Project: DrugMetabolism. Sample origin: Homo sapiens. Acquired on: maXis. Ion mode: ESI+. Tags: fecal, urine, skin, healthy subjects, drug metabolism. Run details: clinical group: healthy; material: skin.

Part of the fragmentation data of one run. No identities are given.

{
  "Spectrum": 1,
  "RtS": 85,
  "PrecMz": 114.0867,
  "mz": [111.0193, 114.0884],
  "intensity": [5, 100]
}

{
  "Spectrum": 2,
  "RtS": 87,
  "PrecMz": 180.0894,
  "mz": [105.0280, 109.0946, 114.0457, 125.0900, 127.0484, 128.0441, 136.0631, 143.1042, 145.0152, 154.0543, 159.0864, 161.0402, 161.0580, 162.0812, 164.9877, 166.0521, 168.0920, 169.0591, 171.0284, 171.0861, 173.0803, 177.0414, 178.0558, 180.0885],
  "intensity": [4, 6, 5, 9, 4, 5, 5, 10, 4, 5, 8, 3, 4, 6, 9, 4, 4, 5, 6, 100, 7, 5, 6, 84]
}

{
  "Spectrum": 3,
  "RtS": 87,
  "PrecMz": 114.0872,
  "mz": [90.9435, 96.0505, 96.0685, 97.0646, 114.0879],
  "intensity": [9, 3, 2, 4, 100]
}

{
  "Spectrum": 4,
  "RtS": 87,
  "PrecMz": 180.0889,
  "mz": [84.9533, 102.9684, 111.0192, 112.9846, 125.0246, 125.0788, 125.1012, 126.0952, 128.9771, 129.0187, 143.1058, 148.0108, 148.0439, 151.0705, 156.0439, 158.9702, 159.0811, 161.0620, 162.0849, 166.0767, 168.0898, 169.0463, 171.0853, 171.1895, 172.0718, 180.0903],
  "intensity": [3, 6, 4, 4, 4, 5, 4, 2, 3, 2, 7, 3, 3, 5, 4, 3, 6, 2, 4, 3, 4, 3, 100, 3, 4, 98]
}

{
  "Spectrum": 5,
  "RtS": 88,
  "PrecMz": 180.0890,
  "mz": [83.0473, 85.0583, 100.0305, 104.9412, 105.0285, 107.0801, 118.0462, 125.0892, 126.0954, 143.1071, 144.0570, 145.0661, 146.0390, 147.9817, 151.0654, 153.0856, 157.9713, 159.0648, 161.0925, 162.0779, 163.0121, 166.0569, 168.0864, 171.0838, 171.1544, 180.0900],
  "intensity": [5, 3, 4, 4, 3, 2, 4, 6, 3, 5, 6, 5, 3, 2, 5, 4, 2, 6, 5, 8, 3, 5, 3, 100, 3, 83]
}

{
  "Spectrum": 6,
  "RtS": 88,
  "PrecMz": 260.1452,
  "mz": [81.0647, 86.0926, 115.0723, 125.0902, 128.9995, 129.9683, 132.0989, 143.1035, 144.0569, 152.0383, 162.0799, 171.0842, 174.1081, 179.0017, 179.9913, 180.0894, 181.0929, 185.0450, 198.1104, 199.0634, 202.0416, 203.0545, 215.0355, 217.0754, 224.0901, 231.0813, 241.0743, 245.1216],
  "intensity": [4, 16, 4, 4, 3, 3, 14, 23, 4, 3, 5, 52, 3, 3, 3, 100, 5, 3, 3, 8, 3, 3, 3, 12, 6, 6, 4, 5]
}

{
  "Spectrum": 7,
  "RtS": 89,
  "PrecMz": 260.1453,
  "mz": [85.0603, 86.0941, 125.0902, 127.0043, 130.0489, 132.9555, 143.1023, 144.1050, 152.9272, 162.0776, 170.9985, 171.0133, 171.0834, 174.1314, 180.0890, 181.0903, 188.9686, 198.1070, 199.0622, 201.9881, 217.0766, 220.0041, 225.0011, 231.0821, 243.0365, 244.1150, 250.0824, 258.1710],
  "intensity": [2, 4, 4, 2, 2, 2, 24, 4, 2, 7, 2, 3, 35, 2, 100, 13, 2, 2, 2, 2, 7, 2, 2, 2, 4, 3, 2, 3]
}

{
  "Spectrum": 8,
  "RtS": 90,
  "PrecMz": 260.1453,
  "mz": [86.0902, 87.9257, 125.0930, 126.9995, 130.0463, 132.0999, 143.1020, 144.0552, 151.9783, 158.9724, 162.0791, 169.9481, 171.0852, 173.0798, 180.0894, 181.0912, 182.0797, 192.0843, 199.0611, 201.9826, 217.0732, 219.9917, 223.0297, 228.0598, 231.1525, 235.0851, 243.0383, 245.0594],
  "intensity": [4, 2, 7, 2, 3, 8, 19, 2, 2, 3, 4, 2, 49, 3, 100, 15, 3, 3, 4, 2, 5, 3, 3, 3, 2, 3, 3, 2]
}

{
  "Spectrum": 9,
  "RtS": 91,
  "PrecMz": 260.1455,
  "mz": [83.0423, 86.0895, 105.0337, 116.9592, 125.0924, 129.0171, 132.0996, 140.0607, 143.1048, 144.0621, 160.9928, 170.9636, 171.0838, 180.0889, 180.8692, 181.0523, 181.0911, 183.0909, 189.0904, 198.1121, 199.0628, 199.1178, 217.0739, 231.0766, 233.0440, 235.0852, 243.0301, 244.1169],
  "intensity": [2, 3, 4, 2, 4, 2, 7, 2, 14, 4, 2, 2, 40, 100, 2, 2, 9, 2, 2, 4, 3, 2, 5, 2, 2, 3, 7, 4]
}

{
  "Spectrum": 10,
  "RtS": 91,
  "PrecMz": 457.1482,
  "mz": [151.0682, 163.0769, 209.0990, 229.1116, 230.9865, 235.0616, 235.1019, 243.1030, 257.0535, 270.0736, 279.0294, 280.0303, 284.0721, 293.0949, 295.0484, 297.0402, 297.1428, 298.0460, 298.1018, 299.0395, 299.1405, 315.0460, 316.0428, 317.0357, 341.1537, 395.1498, 409.1439, 457.1442],
  "intensity": [4, 5, 5, 10, 5, 4, 4, 4, 6, 6, 7, 6, 8, 5, 5, 48, 5, 5, 5, 7, 4, 100, 7, 8, 4, 5, 6, 19]
}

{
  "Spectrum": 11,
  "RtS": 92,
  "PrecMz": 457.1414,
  "mz": [118.9131, 143.1064, 147.0399, 217.0666, 220.9968, 229.1284, 243.0721, 257.0529, 279.0264, 287.0457, 295.0436, 297.0395, 297.1133, 298.0452, 300.0375, 301.0446, 307.1064, 311.9997, 315.0413, 316.0581, 317.0501, 328.0873, 330.0789, 337.0952, 337.1234, 353.6939, 359.1729, 411.0489],
  "intensity": [7, 11, 9, 21, 7, 7, 8, 8, 7, 11, 6, 46, 10, 20, 9, 8, 8, 6, 100, 13, 25, 12, 6, 8, 6, 9, 9, 9]
}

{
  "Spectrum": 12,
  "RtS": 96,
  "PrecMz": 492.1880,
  "mz": [171.0839, 180.0884, 181.0908, 233.0608, 235.0841, 240.0043, 254.9880, 258.0889, 260.0977, 261.1052, 271.1068, 278.1239, 295.1870, 304.1017, 329.0556, 330.0155, 330.1512, 332.9061, 337.1046, 337.9774, 345.1348, 395.1434, 396.1575, 407.1748, 409.1624, 422.0500, 430.7874, 474.8008],
  "intensity": [6, 13, 5, 5, 5, 7, 5, 5, 15, 12, 11, 9, 7, 6, 6, 9, 6, 8, 100, 10, 5, 6, 5, 5, 7, 8, 7, 5]
}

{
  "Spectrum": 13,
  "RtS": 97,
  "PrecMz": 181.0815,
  "mz": [105.0332, 105.9506, 111.9615, 113.9603, 124.0350, 124.0507, 141.9549, 142.0700, 142.9785, 157.0322, 157.9840, 159.0659, 159.9624, 165.0830, 171.0825, 181.0798],
  "intensity": [6, 6, 6, 7, 7, 5, 14, 9, 5, 8, 8, 7, 8, 10, 31, 100]
}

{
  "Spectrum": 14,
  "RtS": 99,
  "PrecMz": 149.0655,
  "mz": [105.0276, 116.0546, 121.9712],
  "intensity": [100, 27, 27]
}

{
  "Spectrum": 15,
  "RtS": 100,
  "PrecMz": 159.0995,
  "mz": [85.0232, 93.0209, 95.0796, 97.0588, 100.1047, 106.9857, 112.0783, 123.0761, 127.0112, 141.0882, 142.0922, 143.0921, 146.9585, 159.0978],
  "intensity": [4, 6, 5, 21, 4, 14, 5, 7, 6, 100, 10, 6, 15, 11]
}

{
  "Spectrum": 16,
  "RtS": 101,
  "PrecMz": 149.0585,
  "mz": [105.0275, 120.0383, 126.0395, 128.0227, 130.0061, 130.9995, 135.0469, 141.0309, 149.0570],
  "intensity": [10, 3, 4, 2, 4, 2, 3, 2, 100]
}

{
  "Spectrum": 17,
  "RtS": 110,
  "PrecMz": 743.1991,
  "mz": [150.0622, 185.0270, 268.1671, 275.0706, 290.0115, 300.0955, 330.9799, 331.9749, 351.1748, 353.0981, 363.0851, 383.0522, 383.0958, 384.0973, 385.1163, 393.9716, 413.1064, 413.1509, 428.0222, 437.4844, 463.0814, 492.1868, 501.0005, 502.5520, 535.1624, 542.1840, 567.4015, 611.1539],
  "intensity": [7, 9, 6, 7, 16, 8, 7, 7, 7, 7, 6, 15, 100, 25, 7, 7, 6, 13, 12, 12, 8, 6, 7, 7, 7, 10, 9, 7]
}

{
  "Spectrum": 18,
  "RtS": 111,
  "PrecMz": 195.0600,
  "mz": [110.9568, 123.0782, 130.0642, 135.0398, 149.0107, 158.9965, 180.0403, 182.0693, 185.0658, 195.0619],
  "intensity": [6, 5, 7, 7, 8, 5, 7, 12, 8, 100]
}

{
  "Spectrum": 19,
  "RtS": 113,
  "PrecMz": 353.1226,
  "mz": [163.0605, 181.0813, 183.0983, 185.0418, 193.0820, 195.0617, 200.0197, 200.0866, 205.0644, 213.1001, 219.8617, 225.0955, 229.0363, 233.0797, 235.1324, 239.0299, 245.0716, 248.0948, 255.0550, 270.0170, 291.1544, 301.9223, 310.2092, 313.0349, 313.9860, 334.1042, 339.0795, 353.1222],
  "intensity": [10, 7, 9, 8, 5, 26, 6, 7, 11, 5, 8, 7, 6, 11, 7, 5, 9, 12, 7, 6, 6, 8, 8, 6, 6, 8, 8, 100]
}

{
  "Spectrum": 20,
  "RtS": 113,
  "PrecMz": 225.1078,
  "mz": [105.0295, 119.0672, 134.0941, 141.9599, 147.1006, 149.0912, 150.0978, 170.0734, 171.9684, 177.9800, 179.1126, 184.9105, 187.9687, 191.1019, 192.0566, 195.9566, 203.0152, 203.0591, 207.1001, 220.9979, 225.1088],
  "intensity": [6, 3, 2, 2, 3, 3, 3, 5, 6, 3, 3, 3, 2, 3, 5, 4, 3, 16, 7, 3, 100]
}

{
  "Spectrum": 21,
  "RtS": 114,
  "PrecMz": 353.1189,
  "mz": [104.1031, 144.1207, 151.0381, 152.0197, 162.0824, 168.0335, 171.0023, 181.0990, 182.1490, 183.0007, 183.0966, 184.0983, 193.0804, 195.0598, 195.0925, 225.1013, 282.0584, 295.9132, 313.0581, 321.3363, 353.1200],
  "intensity": [9, 7, 5, 9, 5, 5, 8, 15, 9, 5, 10, 5, 5, 28, 6, 8, 8, 6, 5, 5, 100]
}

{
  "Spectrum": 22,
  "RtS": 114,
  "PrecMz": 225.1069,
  "mz": [105.0328, 114.9502, 122.1005, 137.1237, 139.0495, 141.9611, 146.0934, 147.0428, 165.0908, 166.1201, 167.0670, 190.0289, 192.0101, 192.0620, 197.1228, 202.9703, 206.0567, 207.0896, 219.0068, 221.0304, 223.0902, 225.1078],
  "intensity": [6, 3, 4, 7, 5, 8, 5, 4, 6, 12, 5, 4, 6, 9, 4, 6, 6, 5, 5, 4, 7, 100]
}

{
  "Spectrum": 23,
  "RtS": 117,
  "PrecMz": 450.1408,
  "mz": [84.0452, 139.0352, 147.0732, 148.0670, 151.0343, 198.0540, 239.0697, 239.0928, 267.1207, 268.1349, 274.0714, 278.0945, 289.0725, 289.1555, 291.0900, 292.0872, 303.0325, 303.0874, 304.0919, 313.1355, 316.1398, 337.0012, 357.0280, 367.1039, 371.1143, 372.1834, 384.0907, 435.2108],
  "intensity": [6, 7, 42, 7, 10, 7, 6, 9, 6, 7, 6, 7, 15, 10, 17, 8, 7, 100, 20, 9, 6, 6, 7, 6, 6, 7, 6, 9]
}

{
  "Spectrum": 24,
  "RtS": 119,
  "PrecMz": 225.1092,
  "mz": [86.9536, 109.0991, 119.0770, 124.0358, 130.9960, 133.0952, 151.0400, 151.1156, 154.0755, 166.1224, 172.9521, 172.9915, 184.0515, 187.0747, 192.1011, 195.0668, 200.9743, 207.0644, 207.0976, 207.9779, 213.0427, 225.1085],
  "intensity": [3, 3, 3, 2, 4, 2, 3, 3, 3, 2, 2, 3, 4, 2, 4, 3, 3, 3, 6, 4, 4, 100]
}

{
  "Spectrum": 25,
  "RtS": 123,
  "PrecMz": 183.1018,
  "mz": [85.0613, 91.9354, 93.0657, 95.0806, 97.0701, 99.0393, 107.0787, 116.0271, 119.0861, 123.0768, 125.0574, 127.0697, 137.0931, 140.9524, 141.0901, 141.9548, 143.9735, 147.0771, 151.0352, 155.0996, 159.9657, 160.0452, 164.8119, 165.0891, 166.0925, 167.1064, 178.9895, 183.0983],
  "intensity": [4, 4, 13, 9, 5, 15, 3, 5, 4, 13, 23, 9, 16, 3, 7, 10, 4, 6, 4, 11, 10, 4, 3, 45, 3, 5, 3, 100]
}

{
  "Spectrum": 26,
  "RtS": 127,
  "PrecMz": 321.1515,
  "mz": [109.0565, 118.0807, 123.0510, 123.0766, 139.0354, 151.0766, 186.1215, 212.9987, 215.1376, 239.0599, 241.0971, 249.0547, 259.1346, 273.0739, 273.1093, 274.1151, 283.2065, 285.0249, 288.0467, 295.1414, 303.1010, 303.1406, 304.1422, 306.0818, 307.3177, 319.0993, 319.1353, 321.1510],
  "intensity": [2, 4, 6, 3, 5, 2, 2, 3, 2, 4, 3, 3, 2, 3, 3, 2, 2, 2, 2, 2, 5, 45, 19, 2, 2, 3, 5, 100]
}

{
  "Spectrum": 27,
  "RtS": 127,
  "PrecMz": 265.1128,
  "mz": [81.0270, 81.0612, 104.1022, 120.0843, 123.0431, 128.0580, 132.0868, 143.0439, 148.0814, 150.0483, 161.0567, 167.0773, 170.9972, 173.0569, 175.9758, 196.0139, 202.1209, 206.0884, 210.1472, 211.0815, 220.1328, 229.1425, 230.1158, 231.0289, 231.0894, 237.0456, 251.0923, 265.1145],
  "intensity": [6, 9, 6, 16, 5, 7, 6, 6, 6, 6, 6, 13, 6, 12, 6, 8, 5, 7, 6, 7, 9, 6, 6, 6, 7, 6, 9, 100]
}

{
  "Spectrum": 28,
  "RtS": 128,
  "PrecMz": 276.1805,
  "mz": [85.0369, 113.0936, 123.0398, 127.0363, 139.0346, 143.1024, 151.0361, 160.9931, 170.0907, 173.0899, 184.0602, 184.1010, 192.0708, 193.0566, 198.9970, 199.0949, 200.0907, 215.2298, 217.1005, 218.1176, 229.0918, 230.1356, 238.1165, 244.1127, 247.1264, 251.2713, 259.1145, 276.1803],
  "intensity": [11, 11, 10, 9, 10, 10, 8, 9, 12, 13, 8, 10, 8, 11, 8, 62, 32, 12, 14, 14, 11, 12, 10, 8, 9, 11, 10, 100]
}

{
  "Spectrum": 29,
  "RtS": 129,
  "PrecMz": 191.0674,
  "mz": [85.0223, 113.0590, 115.0501, 118.0827, 137.0801, 144.0977, 145.0823, 145.1037, 151.0487, 151.0704, 155.1038, 167.0618, 172.0934, 173.1178, 179.0669, 191.0659],
  "intensity": [6, 6, 9, 13, 6, 100, 11, 15, 10, 11, 6, 14, 10, 6, 6, 72]
}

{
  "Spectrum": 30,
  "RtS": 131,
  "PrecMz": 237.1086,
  "mz": [90.0518, 97.0958, 112.0381, 133.0799, 133.0979, 135.1357, 149.0510, 158.0571, 163.0734, 168.0315, 169.0167, 179.0421, 181.0877, 198.9843, 203.0840, 204.0380, 217.0356, 219.0873, 220.1243, 221.0708, 221.1116, 223.0819, 223.1449, 235.0349, 237.1109],
  "intensity": [8, 7, 6, 10, 8, 7, 7, 10, 7, 8, 7, 8, 12, 8, 8, 8, 7, 5, 5, 8, 13, 6, 7, 5, 100]
}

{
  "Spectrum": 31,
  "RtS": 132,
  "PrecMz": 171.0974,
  "mz": [93.0666, 108.0316, 111.0750, 119.0813, 126.0289, 127.0366, 138.0399, 141.0253, 142.0593, 143.0516, 147.0130, 148.9971, 150.0167, 153.0475, 153.0906, 156.1092, 171.0977],
  "intensity": [16, 3, 12, 3, 2, 7, 4, 2, 3, 4, 3, 2, 2, 3, 8, 3, 100]
}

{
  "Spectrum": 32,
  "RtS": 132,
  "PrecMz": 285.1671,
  "mz": [89.0538, 107.0351, 133.0783, 134.0861, 137.0602, 139.1077, 156.0076, 160.0697, 177.0539, 177.1068, 181.0860, 189.0824, 199.0104, 205.0790, 207.0922, 221.0740, 224.0992, 224.1733, 226.1030, 240.0842, 253.0855, 255.0419, 258.1001, 264.1736, 267.1631, 268.1624, 283.1520, 285.1669],
  "intensity": [21, 4, 8, 10, 5, 4, 6, 6, 5, 5, 7, 4, 5, 6, 7, 4, 5, 4, 4, 4, 7, 4, 4, 4, 12, 6, 17, 100]
}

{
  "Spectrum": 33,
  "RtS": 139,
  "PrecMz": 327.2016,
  "mz": [86.0937, 87.0390, 89.0539, 110.0454, 120.0790, 128.0631, 130.0748, 133.0819, 134.0878, 137.0662, 177.1128, 178.1153, 183.1038, 209.1442, 211.0742, 211.1764, 217.0594, 219.0989, 221.0687, 221.1344, 267.0983, 283.1730, 303.0266, 307.1558, 311.1972, 325.1263, 325.1658, 327.2043],
  "intensity": [4, 4, 60, 4, 3, 4, 4, 100, 8, 4, 25, 9, 5, 4, 9, 7, 4, 6, 3, 4, 3, 9, 6, 5, 4, 5, 17, 60]
}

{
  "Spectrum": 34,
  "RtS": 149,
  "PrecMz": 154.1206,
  "mz": [91.0476, 93.0674, 95.0486, 95.0805, 99.0372, 109.0975, 110.0610, 119.0817, 125.0544, 131.9681, 133.0938, 143.0469, 148.0329, 151.0796, 154.1224],
  "intensity": [7, 11, 5, 7, 5, 5, 8, 5, 11, 5, 6, 9, 5, 6, 100]
}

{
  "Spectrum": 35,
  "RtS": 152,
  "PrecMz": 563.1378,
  "mz": [99.0401, 155.0659, 181.0486, 221.0350, 231.0518, 241.1427, 249.0650, 249.1070, 251.1192, 253.1414, 265.1112, 267.1570, 281.1353, 305.1417, 321.1346, 323.1439, 337.1030, 338.1074, 365.0887, 365.1319, 366.0914, 387.1340, 387.1783, 388.1227, 391.1474, 478.1526, 543.3094, 563.1371],
  "intensity": [2, 2, 10, 2, 3, 1, 3, 3, 3, 2, 1, 2, 2, 1, 2, 2, 9, 2, 9, 2, 4, 17, 1, 2, 1, 2, 1, 100]
}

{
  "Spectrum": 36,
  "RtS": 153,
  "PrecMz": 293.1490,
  "mz": [84.0664, 88.0317, 97.0202, 99.0341, 109.0630, 118.0777, 123.0526, 124.0763, 125.0532, 127.0725, 134.0546, 138.0494, 140.0492, 151.0701, 153.0530, 155.1000, 169.0472, 171.1328, 181.0801, 209.1139, 218.1444, 248.0639, 249.1653, 275.1414, 277.1190, 291.1196, 291.1583, 293.1488],
  "intensity": [3, 3, 3, 3, 3, 3, 12, 4, 5, 4, 3, 3, 3, 4, 3, 3, 4, 4, 4, 4, 3, 4, 4, 6, 3, 11, 4, 100]
}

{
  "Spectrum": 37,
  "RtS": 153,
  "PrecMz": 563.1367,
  "mz": [133.0820, 151.0411, 181.0475, 182.0516, 183.0740, 183.1111, 221.0413, 233.0841, 249.0763, 249.1129, 267.1562, 283.1527, 295.1660, 311.1446, 318.1111, 320.0934, 321.1219, 323.1461, 335.1855, 337.1049, 343.0818, 365.0275, 365.0834, 386.0891, 387.1332, 503.3041, 541.6832, 563.1371],
  "intensity": [3, 2, 10, 5, 3, 2, 6, 9, 4, 3, 15, 3, 3, 3, 6, 3, 17, 8, 3, 25, 2, 3, 16, 3, 4, 4, 3, 100]
}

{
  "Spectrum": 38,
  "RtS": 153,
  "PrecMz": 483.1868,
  "mz": [103.0312, 127.0345, 145.0468, 181.0467, 205.0850, 206.0901, 207.0668, 207.0952, 208.1006, 219.1016, 229.0812, 237.1041, 239.1240, 239.2267, 241.1381, 257.1207, 259.0806, 267.1544, 283.1448, 285.1113, 288.0930, 303.1224, 314.1426, 344.0982, 436.2518, 458.3571, 481.2192, 481.2599],
  "intensity": [9, 16, 22, 16, 82, 17, 14, 71, 13, 28, 11, 9, 46, 8, 11, 8, 12, 100, 9, 16, 9, 29, 8, 9, 8, 10, 10, 62]
}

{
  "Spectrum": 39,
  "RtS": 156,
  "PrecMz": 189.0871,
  "mz": [95.0804, 107.9299, 115.0428, 130.0475, 133.1030, 148.0434, 153.0858, 154.0549, 160.0815, 167.0566, 180.0807, 189.0877],
  "intensity": [7, 5, 7, 5, 12, 7, 4, 6, 7, 9, 9, 100]
}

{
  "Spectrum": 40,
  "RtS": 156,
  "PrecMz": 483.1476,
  "mz": [121.0612, 143.1063, 189.0968, 209.0722, 217.0947, 223.0934, 239.0887, 249.1090, 250.1140, 252.1194, 253.1065, 265.1481, 267.0066, 267.1339, 267.1592, 277.0935, 287.0181, 297.1278, 339.1243, 360.1335, 363.1385, 395.1339, 421.1443, 421.2234, 430.2647, 480.2037, 481.2484, 483.1462],
  "intensity": [7, 6, 7, 6, 7, 8, 7, 22, 8, 9, 7, 18, 6, 7, 9, 16, 8, 7, 7, 8, 7, 7, 9, 7, 7, 8, 28, 100]
}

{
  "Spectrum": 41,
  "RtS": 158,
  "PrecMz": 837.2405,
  "mz": [156.0087, 157.0125, 249.1114, 250.1168, 251.1255, 267.1235, 285.0204, 286.0242, 287.0171, 288.0203, 575.2068],
  "intensity": [17, 1, 9, 2, 1, 7, 100, 12, 38, 4, 3]
}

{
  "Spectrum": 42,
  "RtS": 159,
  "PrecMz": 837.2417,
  "mz": [156.0099, 181.0496, 219.1012, 249.1081, 252.1344, 267.1194, 283.1532, 284.1556, 285.0201, 286.0212, 287.0175, 288.0224, 331.1159, 341.1768, 355.2097, 387.2063, 460.2687, 506.1689, 552.8276, 576.2057, 581.6655, 619.1879, 706.9229, 715.5612, 761.2835, 772.6770, 814.2933, 833.2993],
  "intensity": [8, 6, 4, 16, 3, 7, 2, 3, 100, 29, 41, 5, 3, 2, 2, 2, 3, 3, 2, 4, 2, 2, 3, 3, 2, 3, 3, 3]
}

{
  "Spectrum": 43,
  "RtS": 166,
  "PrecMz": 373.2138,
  "mz": [85.0260, 89.0557, 102.0717, 109.0990, 119.0800, 133.0973, 134.1006, 135.0863, 135.1132, 137.0905, 144.0728, 155.0643, 166.0863, 173.0828, 174.0843, 175.1478, 191.1389, 193.1575, 194.1662, 209.1542, 211.1227, 211.1676, 212.1726, 271.9348, 299.1540, 307.1845, 344.0978, 371.1619],
  "intensity": [8, 17, 5, 6, 8, 24, 10, 7, 28, 14, 11, 6, 11, 9, 7, 13, 15, 47, 18, 11, 9, 100, 7, 6, 7, 8, 6, 11]
}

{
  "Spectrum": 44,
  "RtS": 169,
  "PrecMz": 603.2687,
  "mz": [227.0595, 245.0696, 263.0785, 264.0815, 291.1185, 319.1508, 321.1281, 337.1057, 365.1391, 415.1642, 416.1679, 417.1667, 419.1595, 433.1729],
  "intensity": [4, 12, 12, 1, 1, 1, 1, 1, 2, 100, 22, 6, 2, 4]
}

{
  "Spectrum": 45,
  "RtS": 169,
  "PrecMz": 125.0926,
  "mz": [83.0768, 95.0459, 96.0391, 97.0973, 107.0935, 125.0940],
  "intensity": [10, 8, 5, 18, 6, 100]
}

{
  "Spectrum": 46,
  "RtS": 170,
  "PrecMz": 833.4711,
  "mz": [81.0267, 125.0993, 131.0835, 151.0349, 167.1029, 181.0483, 182.0521, 193.0587, 199.0605, 261.1554, 283.0780, 313.0937, 323.1410, 343.1031, 353.1987, 501.1930, 537.2290, 551.3769, 559.9327, 691.0519, 722.6002, 758.6052, 800.0447, 829.5015, 830.5527, 831.2297, 831.4332, 833.4711],
  "intensity": [1, 1, 2, 2, 2, 9, 2, 1, 4, 2, 2, 3, 2, 4, 4, 2, 2, 1, 1, 1, 1, 2, 2, 2, 2, 15, 2, 100]
}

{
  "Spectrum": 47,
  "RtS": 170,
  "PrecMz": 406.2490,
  "mz": [80.0481, 89.0550, 90.0517, 102.0632, 124.0782, 131.0658, 133.0833, 141.0682, 145.0498, 146.0921, 155.0944, 168.1065, 169.0569, 177.1107, 199.1286, 218.0832, 221.1141, 221.1347, 257.0431, 267.0843, 285.1508, 349.1738, 387.1560, 388.1904, 389.1947, 391.2030, 404.2467, 406.2438],
  "intensity": [16, 64, 7, 9, 25, 11, 100, 6, 7, 13, 29, 6, 8, 56, 8, 7, 8, 11, 19, 11, 6, 7, 6, 8, 12, 9, 6, 20]
}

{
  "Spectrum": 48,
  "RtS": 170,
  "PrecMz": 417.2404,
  "mz": [85.0571, 89.0550, 125.0928, 133.0830, 144.0729, 146.0940, 153.0829, 155.0999, 161.0604, 166.0890, 177.1120, 188.1005, 191.1467, 193.0895, 207.1023, 210.1109, 221.1378, 231.0989, 232.1282, 237.1482, 245.0484, 247.0863, 263.0776, 290.0767, 401.1457, 401.1778, 415.1611, 415.2294],
  "intensity": [12, 100, 12, 40, 58, 12, 11, 13, 10, 25, 29, 54, 10, 15, 12, 26, 16, 18, 38, 12, 14, 15, 37, 10, 11, 13, 28, 19]
}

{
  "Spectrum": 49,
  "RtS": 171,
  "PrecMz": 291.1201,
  "mz": [86.0944, 95.0797, 97.0979, 105.0674, 121.0991, 129.0168, 151.1260, 154.0783, 169.0763, 172.0708, 175.1079, 182.0578, 189.0842, 207.1117, 209.1552, 211.1103, 217.0889, 241.1658, 245.0967, 245.1828, 246.1240, 246.2019, 249.1065, 270.1089, 271.1844, 277.1510, 289.1409, 291.1199],
  "intensity": [3, 3, 4, 2, 3, 3, 3, 3, 2, 3, 3, 3, 3, 3, 3, 2, 3, 3, 3, 3, 3, 3, 3, 3, 3, 3, 7, 100]
}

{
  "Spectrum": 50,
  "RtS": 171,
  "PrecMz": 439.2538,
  "mz": [89.0544, 109.0915, 133.0834, 134.0886, 144.0757, 145.9246, 146.0855, 155.0948, 166.0874, 177.1065, 179.1198, 181.0446, 188.1003, 210.1138, 213.0828, 223.1287, 232.1275, 254.1399, 303.0913, 305.1544, 331.1780, 345.1382, 349.1233, 367.2057, 421.2574, 436.2024, 437.2478, 439.2528],
  "intensity": [100, 8, 45, 9, 50, 6, 8, 8, 53, 14, 7, 11, 53, 33, 7, 9, 11, 20, 8, 8, 7, 7, 7, 9, 17, 7, 71, 31]
}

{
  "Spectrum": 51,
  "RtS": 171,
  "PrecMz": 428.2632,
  "mz": [80.0495, 87.0393, 89.0534, 102.0638, 111.0701, 124.0777, 133.0457, 133.0833, 146.0927, 155.0968, 177.1110, 199.1361, 207.1766, 221.1342, 247.1739, 252.1687, 259.1638, 268.1687, 306.1399, 309.1833, 375.2136, 393.2753, 409.1956, 409.2473, 411.2458, 425.2213, 426.2209, 426.2546],
  "intensity": [14, 15, 72, 46, 22, 17, 10, 100, 29, 64, 81, 34, 10, 26, 10, 10, 10, 14, 12, 14, 15, 13, 13, 11, 11, 11, 23, 26]
}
